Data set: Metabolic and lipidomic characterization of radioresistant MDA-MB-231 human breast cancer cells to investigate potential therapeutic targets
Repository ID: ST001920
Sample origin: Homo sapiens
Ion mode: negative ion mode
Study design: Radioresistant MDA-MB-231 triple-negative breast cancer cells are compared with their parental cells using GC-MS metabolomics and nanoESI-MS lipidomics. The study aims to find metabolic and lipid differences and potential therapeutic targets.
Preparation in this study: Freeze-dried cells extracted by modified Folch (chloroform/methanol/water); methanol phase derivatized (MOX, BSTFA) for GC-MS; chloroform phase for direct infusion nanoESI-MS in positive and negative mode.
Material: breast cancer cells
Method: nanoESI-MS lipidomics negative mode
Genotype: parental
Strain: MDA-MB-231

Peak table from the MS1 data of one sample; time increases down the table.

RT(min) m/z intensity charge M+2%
0.97 632.1 3.1e3 - -
0.97 883.6 3.0e3 - -
0.98 538.6 4.0e3 - -
0.98 598.1 2.8e3 - -
0.98 626.0 2.8e3 - -
0.98 747.0 2.5e3 - -
0.98 837.1 2.5e3 - -
0.98 835.7 6.1e3 1 -
0.98 808.8 5.2e3 - -
0.98 512.2 3.4e3 - -
0.98 844.4 3.1e3 - -
0.98 556.3 3.0e3 - -
0.98 560.5 6.7e3 - -
0.98 596.3 5.4e3 - -
0.98 806.7 4.2e3 - -
0.98 508.5 3.9e3 - -
0.98 762.4 3.3e3 - -
0.98 1014.3 2.8e3 - -
0.98 816.4 2.5e3 1 -
0.98 630.2 2.4e3 - -
0.98 887.8 6.3e3 - -
0.98 609.8 6.3e3 - -
0.98 790.4 5.4e3 - -
0.98 807.0 5.2e3 - -
0.98 612.5 5.1e3 - -
0.98 859.6 2.7e3 - -
0.98 569.2 2.6e3 - -
0.98 588.0 6.0e3 - -
0.98 613.9 4.3e3 - -
0.98 511.7 3.3e3 - -
0.98 593.2 3.2e3 - -
0.98 750.6 2.6e3 - -
0.98 792.5 2.5e3 - -
0.99 757.9 4.7e3 - -
0.99 640.0 3.8e3 - -
0.99 551.2 3.7e3 - -
0.99 1041.5 2.7e3 - -
0.99 812.6 2.6e3 - -
0.99 598.4 2.6e3 - -
0.99 883.6 3.1e3 - -
0.99 548.9 2.7e3 - -
0.99 1012.5 2.7e3 1 -
0.99 634.8 2.5e3 - -
0.99 818.4 5.1e3 - -
0.99 718.6 4.9e3 - -
0.99 556.6 4.4e3 - -
0.99 632.9 4.2e3 - -
0.99 831.7 3.2e3 - -
0.99 512.1 2.8e3 - -
0.99 640.1 2.6e3 - -
0.99 582.6 6.7e3 - -
0.99 863.6 6.7e3 1 -
0.99 588.2 5.4e3 - -
0.99 534.3 5.2e3 - -
0.99 748.5 5.0e3 - -
0.99 590.4 3.7e3 - -
0.99 507.9 3.0e3 - -
0.99 804.4 2.8e3 - -
0.99 538.1 5.7e3 - -
0.99 1041.5 3.6e3 - -
0.99 1068.8 3.1e3 - -
0.99 1069.4 2.4e3 - -
1.00 1066.5 3.4e3 - -
1.00 597.2 3.3e3 - -
1.00 750.5 3.0e3 - -
1.00 1042.9 2.8e3 - -
1.00 834.6 4.1e3 - -
1.00 810.8 3.5e3 - -
1.00 549.3 2.8e3 - -
1.00 759.7 5.6e3 - -
1.00 808.5 4.9e3 - -
1.00 1064.7 2.9e3 - -
1.00 596.2 6.3e3 1 -
1.00 758.1 5.7e3 1 -
1.00 578.1 4.8e3 - -
1.00 790.5 4.8e3 - -
1.00 592.1 4.4e3 - -
1.00 722.6 2.9e3 1 -
1.00 864.9 2.9e3 - -
1.01 613.1 5.2e3 - -
1.01 805.5 4.4e3 - -
1.01 775.6 4.0e3 - -
1.01 1115.1 2.4e3 - -
1.01 1065.5 3.8e3 - -
1.01 580.6 3.7e3 - -
1.01 833.0 3.3e3 - -
1.01 589.6 3.0e3 - -
1.01 567.7 2.9e3 - -
1.01 637.0 2.6e3 - -
1.01 591.6 2.5e3 - -
1.01 1068.5 2.5e3 - -
1.01 748.6 6.5e3 - -
1.01 759.4 5.3e3 - -
1.01 818.5 4.5e3 - -
1.01 887.0 3.3e3 - -
1.01 1014.5 2.6e3 - -
1.01 778.5 2.5e3 1 -
1.01 1068.8 2.4e3 - -
1.01 568.2 5.7e3 1 -
1.01 789.1 5.3e3 - -
1.01 835.2 3.5e3 - -
1.01 831.8 3.4e3 - -
1.01 1039.5 3.1e3 - -
1.01 591.5 3.0e3 - -
1.01 1064.4 3.0e3 - -
1.01 507.0 2.8e3 - -
1.01 746.3 2.7e3 - -
1.01 846.5 2.7e3 - -
1.01 1086.6 2.4e3 - -
1.01 612.4 6.0e3 - -
1.01 538.6 4.8e3 - -
1.01 611.9 4.3e3 - -
1.01 549.8 3.1e3 - -
1.01 1012.6 2.5e3 - -
1.02 616.3 4.6e3 - -
1.02 508.7 4.1e3 - -
1.02 775.7 3.9e3 - -
1.02 633.1 3.4e3 - -
1.02 576.1 3.1e3 - -
1.02 592.6 2.7e3 - -
1.02 540.2 3.9e3 - -
1.02 593.2 3.7e3 - -
1.02 569.0 2.9e3 - -
1.02 719.6 3.8e3 - -
1.02 810.4 3.3e3 - -
1.02 791.5 2.6e3 - -
1.02 591.1 4.0e3 - -
1.02 618.2 3.4e3 - -
1.02 1067.5 3.4e3 1 -
1.02 1065.7 3.1e3 - -
1.02 862.5 3.0e3 - -
1.02 579.2 2.8e3 - -
1.02 1043.9 2.6e3 - -
1.02 859.7 2.5e3 - -
1.02 634.7 2.4e3 - -
1.02 576.1 3.7e3 - -
1.02 600.2 3.1e3 - -
1.02 777.5 3.0e3 - -
1.02 592.8 2.7e3 - -
1.02 619.2 2.6e3 - -
1.02 890.7 2.6e3 - -
1.02 821.5 2.4e3 1 -
1.03 613.1 5.6e3 - -
1.03 784.2 5.0e3 - -
1.03 632.3 3.3e3 - -
1.03 775.6 3.3e3 - -
1.03 618.9 2.4e3 - -
1.03 750.7 2.4e3 - -
1.03 511.1 6.0e3 - -
1.03 1040.0 3.9e3 - -
1.03 837.7 3.0e3 - -
1.03 819.6 2.9e3 - -
1.03 746.6 2.7e3 - -
1.03 777.6 2.4e3 - -
1.03 609.4 6.6e3 - -
1.03 609.2 6.3e3 - -
1.03 511.5 3.6e3 - -
1.03 577.3 3.5e3 - -
1.03 634.9 3.0e3 - -
1.03 636.8 2.6e3 - -
1.03 721.6 2.5e3 - -
1.03 534.5 6.1e3 - -
1.03 844.4 3.7e3 - -
1.03 635.9 2.7e3 - -
1.03 864.2 2.5e3 - -
1.04 861.6 4.5e3 - -
1.04 776.6 4.0e3 - -
1.04 889.6 3.9e3 - -
1.04 630.9 3.8e3 - -
1.04 762.5 3.1e3 - -
1.04 630.2 3.0e3 - -
1.04 821.6 2.8e3 - -
1.04 766.7 2.8e3 - -
1.04 1012.4 2.8e3 - -
1.04 581.2 2.8e3 - -
1.04 1036.8 2.6e3 - -
1.04 832.3 3.5e3 - -
1.04 1038.9 3.3e3 - -
1.04 549.3 3.0e3 - -
1.04 749.6 2.9e3 - -
1.04 621.2 2.8e3 - -
1.04 834.3 3.7e3 - -
1.04 1086.0 2.9e3 - -
1.04 844.4 2.8e3 - -
1.04 620.1 2.8e3 - -
1.04 636.1 2.5e3 - -
1.04 510.1 3.7e3 - -
1.04 533.2 3.3e3 - -
1.04 778.6 3.0e3 - -
1.04 1067.9 2.7e3 - -
1.04 1087.7 2.4e3 - -
1.04 610.8 6.7e3 - -
1.04 539.1 5.9e3 - -
1.04 810.3 4.0e3 - -
1.04 593.6 3.8e3 - -
1.04 889.6 3.5e3 - -
1.04 792.5 3.1e3 1 -
1.04 864.4 2.9e3 - -
1.04 614.4 2.8e3 - -
1.04 577.0 2.7e3 - -
1.04 1060.7 2.5e3 - -
1.05 616.1 5.9e3 - -
1.05 761.7 4.7e3 - -
1.05 1038.4 3.6e3 - -
1.05 804.4 3.4e3 - -
1.05 1064.5 3.0e3 - -
1.05 1014.8 2.8e3 - -
1.05 774.7 2.6e3 - -
1.05 836.6 4.3e3 - -
1.05 591.7 4.0e3 - -
1.05 831.3 3.4e3 - -
1.05 619.0 3.2e3 - -
1.05 1039.1 2.7e3 - -
1.05 539.3 5.7e3 - -
1.05 718.6 5.7e3 - -
1.05 558.3 5.5e3 - -
1.05 588.1 5.5e3 - -
1.05 578.0 4.8e3 - -
1.05 785.1 4.4e3 - -
1.05 552.2 3.7e3 - -
1.05 550.7 2.6e3 - -
1.05 607.0 5.7e3 - -
1.05 567.0 5.3e3 - -
1.05 539.8 2.8e3 - -
1.05 822.6 2.5e3 - -
1.05 635.0 2.7e3 - -
1.05 507.5 2.6e3 - -
1.06 611.6 4.3e3 - -
1.06 580.1 3.6e3 - -
1.06 1029.8 2.9e3 - -
1.06 512.1 2.6e3 - -
1.06 1063.7 2.5e3 - -
1.06 857.6 2.4e3 1 -
1.06 789.4 5.6e3 1 -
1.06 534.5 5.3e3 - -
1.06 775.6 3.7e3 - -
1.06 1089.0 2.5e3 - -
1.06 785.0 5.6e3 - -
1.06 818.5 4.8e3 - -
1.06 549.0 2.8e3 - -
1.06 605.9 2.5e3 - -
1.06 1064.2 2.5e3 - -
1.06 591.3 3.6e3 - -
1.06 745.7 2.9e3 1 -
1.06 581.6 2.6e3 - -
1.06 1068.9 2.6e3 - -
1.06 642.0 2.5e3 - -
1.06 635.1 2.5e3 - -
1.07 806.2 3.2e3 - -
1.07 1039.2 3.1e3 - -
1.07 596.9 3.0e3 - -
1.07 630.2 2.7e3 - -
1.07 812.6 2.5e3 - -
1.07 831.0 2.5e3 - -
1.07 819.1 2.4e3 - -
1.07 609.8 6.2e3 - -
1.07 861.6 4.5e3 1 -
1.07 805.6 3.7e3 - -
1.07 607.0 5.9e3 - -
1.07 510.1 3.7e3 - -
1.07 533.1 3.6e3 - -
1.07 575.8 2.8e3 - -
1.07 777.5 2.7e3 - -
1.07 641.3 2.4e3 - -
1.07 758.8 4.0e3 - -
1.07 1062.5 2.7e3 - -
1.07 550.7 2.6e3 - -
1.07 511.2 5.6e3 1 -
1.07 589.1 4.8e3 - -
1.07 837.5 3.3e3 1 -
1.07 1041.8 2.9e3 - -
1.07 750.6 2.8e3 - -
1.07 639.3 2.5e3 - -
1.08 615.9 5.7e3 - -
1.08 612.5 4.5e3 - -
1.08 617.1 3.8e3 - -
1.08 613.9 3.6e3 - -
1.08 640.1 3.0e3 - -
1.08 766.6 2.7e3 - -
1.08 622.2 2.5e3 - -
1.08 865.5 2.4e3 - -
1.08 582.4 6.0e3 - -
1.08 790.4 4.9e3 - -
1.08 758.9 4.9e3 - -
1.08 556.6 3.8e3 - -
1.08 776.6 3.7e3 - -
1.08 599.9 3.2e3 - -
1.08 549.2 3.2e3 - -
1.08 775.9 2.7e3 - -
1.08 1069.0 2.4e3 - -
1.08 809.0 4.7e3 - -
1.08 532.9 3.1e3 - -
1.08 640.2 2.5e3 - -
1.08 845.5 2.4e3 - -
1.08 864.6 3.9e3 - -
1.08 551.2 3.3e3 - -
1.08 578.8 3.0e3 - -
1.08 636.9 3.0e3 - -
1.08 862.7 2.9e3 - -
1.08 716.7 2.8e3 - -
1.08 1034.6 2.4e3 1 -
1.08 1042.5 2.4e3 - -
1.08 787.8 6.3e3 - -
1.08 568.3 5.1e3 - -
1.08 818.4 5.0e3 1 -
1.08 607.8 4.9e3 - -
1.08 790.7 4.0e3 - -
1.08 806.0 3.2e3 - -
1.08 598.0 3.1e3 - -
1.08 1066.1 3.0e3 - -
1.08 832.8 2.8e3 - -
1.08 1068.2 2.6e3 - -
1.08 1061.8 2.6e3 - -
1.08 722.6 2.4e3 - -
1.09 835.6 5.7e3 - -
1.09 615.2 3.9e3 - -
1.09 819.4 3.7e3 - -
1.09 600.0 3.4e3 - -
1.09 766.5 2.7e3 - -
1.09 610.4 6.8e3 - -
1.09 608.8 6.6e3 - -
1.09 1038.6 3.4e3 - -
1.09 635.0 2.5e3 1 -
1.09 778.4 2.5e3 - -
1.09 789.5 5.5e3 - -
1.09 577.9 5.2e3 1 -
1.09 718.6 5.1e3 - -
1.09 809.4 4.3e3 - -
1.09 883.6 3.5e3 - -
1.09 632.0 2.9e3 - -
1.09 595.2 5.2e3 - -
1.09 759.2 4.1e3 - -
1.09 566.7 3.6e3 - -
1.09 508.3 3.3e3 - -
1.09 818.4 4.7e3 - -
1.09 581.9 3.7e3 - -
1.09 762.0 3.6e3 1 -
1.09 836.0 3.2e3 - -
1.09 634.1 3.0e3 - -
1.09 507.1 3.0e3 - -
1.09 837.6 2.6e3 - -
1.09 792.5 2.5e3 - -
1.10 568.2 6.1e3 - -
1.10 632.8 3.5e3 - -
1.10 811.6 2.5e3 - -
1.10 861.8 3.9e3 - -
1.10 762.2 3.4e3 - -
1.10 859.6 2.8e3 - -
1.10 614.8 2.8e3 - -
1.10 778.6 2.5e3 - -
1.10 578.1 5.0e3 - -
1.10 590.2 3.6e3 - -
1.10 804.6 3.1e3 - -
1.10 863.8 6.2e3 1 -
1.10 886.6 6.2e3 - -
1.10 615.6 4.3e3 - -
1.10 557.8 3.4e3 - -
1.10 580.6 2.8e3 - -
1.10 820.7 2.7e3 - -
1.10 630.4 2.6e3 - -
1.10 606.0 2.6e3 - -
1.10 533.8 2.5e3 - -
1.10 598.7 2.5e3 - -
1.11 747.8 5.7e3 - -
1.11 559.9 4.7e3 - -
1.11 805.5 4.1e3 - -
1.11 550.0 3.8e3 - -
1.11 552.2 3.5e3 - -
1.11 845.5 3.3e3 1 -
1.11 789.3 5.9e3 - -
1.11 844.4 2.6e3 - -
1.11 539.0 6.7e3 - -
1.11 889.6 3.9e3 - -
1.11 581.2 3.3e3 - -
1.11 831.8 3.2e3 - -
1.11 639.9 2.7e3 - -
1.11 835.6 6.5e3 - -
1.11 556.9 6.0e3 - -
1.11 606.3 4.0e3 - -
1.11 776.6 3.4e3 - -
1.11 630.7 3.2e3 - -
1.11 722.6 3.1e3 1 -
1.11 757.9 4.3e3 - -
1.11 1066.6 3.7e3 - -
1.11 746.5 3.5e3 - -
1.11 837.5 2.7e3 - -
1.11 721.5 2.4e3 - -
1.12 508.8 5.0e3 - -
1.12 748.6 4.8e3 - -
1.12 540.0 4.3e3 - -
1.12 550.5 3.5e3 - -
1.12 750.5 2.8e3 - -
1.12 550.2 4.4e3 - -
1.12 580.3 4.1e3 - -
1.12 1014.6 3.0e3 - -
1.12 772.4 2.4e3 - -
1.12 607.0 5.5e3 - -
1.12 774.5 3.3e3 - -
1.12 591.0 3.1e3 - -
1.12 640.4 2.9e3 - -
